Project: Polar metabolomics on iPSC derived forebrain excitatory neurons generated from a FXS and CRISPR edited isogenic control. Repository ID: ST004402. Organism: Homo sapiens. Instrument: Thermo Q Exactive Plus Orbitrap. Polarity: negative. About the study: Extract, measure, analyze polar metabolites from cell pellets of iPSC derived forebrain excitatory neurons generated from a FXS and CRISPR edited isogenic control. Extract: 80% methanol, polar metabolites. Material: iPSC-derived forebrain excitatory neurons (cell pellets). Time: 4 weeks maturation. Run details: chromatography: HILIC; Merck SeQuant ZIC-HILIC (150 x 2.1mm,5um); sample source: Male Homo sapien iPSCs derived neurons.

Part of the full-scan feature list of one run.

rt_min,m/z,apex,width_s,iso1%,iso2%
8.27,71.012,1.5e5,27,-,-
8.27,286.102,1.1e5,9,-,-
8.27,242.052,1.0e5,23,-,-
8.27,117.020,9.0e4,6,-,-
8.27,140.045,5.2e4,9,-,-
8.27,160.070,4.8e4,6,-,-
8.27,361.007,4.2e4,13,9,-
8.27,94.040,4.2e4,7,-,-
8.27,155.045,4.1e4,12,-,-
8.27,201.089,4.0e4,7,-,-
8.27,108.032,3.7e4,6,-,-
8.27,137.046,3.7e4,10,-,-
8.27,194.905,3.4e4,7,-,-
8.27,149.054,3.4e4,7,-,-
8.27,127.075,3.3e4,14,-,-
8.27,170.081,3.3e4,23,-,-
8.29,346.056,2.3e5,13,-,-
8.29,155.065,1.3e5,35,-,-
8.29,154.946,5.8e4,16,-,-
8.29,83.012,3.9e4,33,-,-
8.29,162.959,3.8e4,7,-,-
8.30,254.015,3.7e4,15,-,-
8.32,131.045,7.6e4,6,-,-
8.32,90.932,4.3e4,39,-,-
8.34,322.113,1.0e5,19,13,-
8.34,203.020,7.8e4,14,-,-
8.34,265.021,5.5e4,19,-,-
8.34,231.099,4.0e4,16,-,-
8.37,239.140,1.4e5,57,-,-
8.37,335.095,1.0e5,13,-,-
8.37,145.056,7.8e4,6,-,-
8.37,174.016,7.5e4,14,-,-
8.37,123.901,4.9e4,42,-,-
8.37,122.975,4.9e4,36,-,-
8.37,77.968,3.9e4,22,-,-
8.37,230.039,2.6e5,13,3,-
8.39,146.058,1.1e5,13,-,-
8.39,208.985,9.8e4,13,-,-
8.39,319.078,6.1e4,10,7,-
8.39,329.078,4.2e4,12,-,-
8.39,356.150,4.2e4,16,-,-
8.39,830.155,3.8e4,9,-,-
8.39,151.039,3.6e4,16,-,-
8.39,562.036,3.4e4,19,-,-
8.41,142.998,2.1e5,35,-,-
8.41,271.004,7.6e4,9,-,-
8.41,101.071,7.3e4,14,-,-
8.41,218.067,6.5e4,27,-,-
8.41,84.044,4.8e4,19,-,-
8.41,481.165,4.7e4,10,17,-
8.41,241.012,3.6e4,20,-,-
8.41,301.059,3.2e4,13,-,-
8.44,173.008,1.6e5,16,-,-
8.44,94.003,1.2e5,25,-,-
8.44,146.054,1.0e5,23,-,-
8.44,135.030,9.2e4,13,-,-
8.44,135.067,9.1e4,27,-,-
8.44,72.992,8.6e4,26,-,-
8.44,140.046,8.4e4,17,-,-
8.44,319.027,8.2e4,14,-,-
8.44,137.046,7.1e4,26,-,-
8.44,93.044,6.8e4,43,-,-
8.44,104.024,6.7e4,25,-,-
8.44,76.003,6.1e4,26,-,-
8.44,98.035,6.0e4,16,-,-
8.44,94.040,5.8e4,22,-,-
8.44,158.054,5.3e4,16,-,-
8.44,79.029,5.0e4,22,-,-
8.44,122.071,4.9e4,20,-,-
8.44,108.032,4.6e4,17,-,-
8.44,110.071,4.4e4,33,-,-
8.44,123.030,4.3e4,13,-,-
8.44,126.018,4.2e4,10,-,-
8.44,135.038,3.9e4,10,-,-
8.44,100.003,3.8e4,16,-,-
8.44,337.089,3.8e4,7,-,-
8.44,468.130,3.5e4,12,-,-
8.44,126.030,3.2e4,19,-,-
8.46,163.024,1.2e5,14,-,-
8.46,79.956,8.5e4,14,-,-
8.46,115.050,3.8e4,19,-,-
8.46,361.087,3.2e4,10,-,-
8.49,74.992,7.5e4,39,-,-
8.49,201.019,7.2e4,17,-,-
8.51,299.097,1.8e5,12,10,-
8.51,535.152,4.9e4,12,19,-
8.53,113.034,2.2e5,19,-,-
8.53,225.089,1.7e5,6,-,-
8.53,228.089,1.5e5,6,-,-
8.53,119.060,1.2e5,14,-,-
8.53,97.039,1.2e5,30,-,-
8.53,164.082,1.0e5,17,-,-
8.53,242.104,9.9e4,3,-,-
8.53,207.036,9.4e4,22,-,-
8.53,223.073,9.1e4,3,-,-
8.53,241.084,8.9e4,6,-,-
8.53,230.104,8.9e4,15,-,-
8.53,224.094,8.8e4,6,-,-
8.53,172.051,8.5e4,20,-,-
8.53,226.073,8.1e4,5,-,-
8.53,185.046,7.1e4,46,-,-
8.53,227.105,7.1e4,3,-,-
8.53,253.084,6.9e4,10,-,-
8.53,257.116,6.3e4,3,-,-
8.53,252.100,6.1e4,5,-,-
8.53,230.068,5.8e4,6,-,-
8.53,251.105,5.8e4,14,-,-
8.53,149.054,5.7e4,14,-,-
8.53,267.100,5.5e4,4,-,-
8.53,269.116,5.4e4,10,-,-
8.53,207.088,5.2e4,13,-,-
8.53,181.051,5.0e4,12,-,-
8.53,271.095,4.5e4,6,-,-
8.53,178.073,4.4e4,9,-,-
8.53,108.044,4.4e4,49,-,-
8.53,509.161,4.4e4,10,16,-
8.53,92.032,4.4e4,16,-,-
8.53,238.073,4.2e4,58,-,-
8.53,122.054,4.0e4,12,-,-
8.53,164.065,4.0e4,20,-,-
8.53,185.154,3.9e4,40,-,-
8.53,294.111,3.9e4,5,-,-
8.53,254.105,3.9e4,23,-,-
8.53,96.044,3.8e4,7,-,-
8.53,240.100,3.6e4,4,-,-
8.53,123.038,3.6e4,6,-,-
8.53,226.084,3.5e4,4,-,-
8.53,189.089,3.4e4,12,-,-
8.53,234.099,3.4e4,6,-,-
8.53,285.111,3.4e4,4,-,-
8.53,253.121,3.3e4,12,-,-
8.53,235.074,3.3e4,9,-,-
8.53,224.057,3.2e4,10,-,-
8.56,102.055,2.4e5,22,-,-
8.56,129.091,1.3e5,53,-,-
8.56,115.014,4.4e4,17,-,-
8.56,188.047,4.2e4,17,-,-
8.56,470.152,3.4e4,12,14,-
8.56,273.008,3.2e4,22,-,-
8.56,496.179,2.3e5,13,22,5
8.58,101.023,2.7e5,49,-,-
8.58,503.162,9.3e4,9,27,-
8.58,117.055,4.6e4,17,-,-
8.59,579.242,3.6e4,16,23,-
8.61,144.066,1.8e5,16,-,-
8.61,170.045,1.4e5,16,-,-
8.61,363.091,1.2e5,12,11,-
8.61,100.984,7.1e4,58,-,-
8.61,162.959,6.3e4,12,-,-
8.61,460.168,6.1e4,10,17,-
8.61,153.028,5.0e4,19,-,-
8.61,210.038,4.2e4,6,-,-
8.61,115.050,3.8e4,12,-,-
8.61,212.068,3.5e4,10,-,-
8.63,158.046,1.9e5,27,-,-
8.63,117.019,1.6e5,10,-,-
8.63,135.030,1.1e5,4,-,-
8.63,107.037,7.3e4,7,-,-
8.63,176.046,6.1e4,6,-,-
8.63,264.100,5.1e4,4,-,-
8.63,282.111,4.9e4,6,-,-
8.63,227.992,4.8e4,35,-,-
8.63,156.942,4.8e4,13,-,-
8.63,246.100,4.6e4,5,-,-
8.63,170.072,4.3e4,6,-,-
8.63,77.968,4.2e4,23,-,-
8.63,137.054,4.0e4,7,-,-
8.63,250.085,3.7e4,4,-,-
8.63,122.054,3.6e4,7,-,-
8.63,100.003,3.6e4,13,-,-
8.63,216.023,3.5e4,12,-,-
8.63,106.980,3.5e4,13,-,-
8.63,163.039,3.4e4,19,-,-
8.63,242.068,3.3e4,6,-,-
8.63,95.060,3.3e4,23,-,-
8.63,155.045,3.2e4,16,-,-
8.66,172.957,2.1e5,12,-,-
8.66,154.946,1.0e5,10,-,-
8.66,116.927,1.0e5,46,-,-
8.66,258.071,4.4e4,6,-,-
8.66,122.966,3.5e4,9,-,-
8.66,170.081,3.2e4,7,-,-
8.66,228.932,3.2e4,9,-,-
8.66,272.087,5.3e4,8,-,-
8.68,446.152,2.3e5,7,19,4
8.68,95.979,1.4e5,107,-,-
8.68,239.040,5.2e4,10,-,-
8.68,146.965,4.6e4,10,-,-
8.68,261.073,4.0e4,12,-,-
8.68,232.924,3.2e4,6,-,-
8.68,278.001,6.3e4,5,-,-
8.68,281.087,5.6e4,7,-,-
8.70,231.059,1.6e5,6,-,-
8.70,328.059,8.5e4,10,-,-
8.70,208.020,8.0e4,9,-,-
8.70,194.905,4.9e4,13,-,-
8.70,144.027,4.6e4,7,-,-
8.70,197.093,3.5e4,17,-,-
8.73,295.053,4.7e4,7,-,-
8.73,488.163,2.2e5,6,20,5
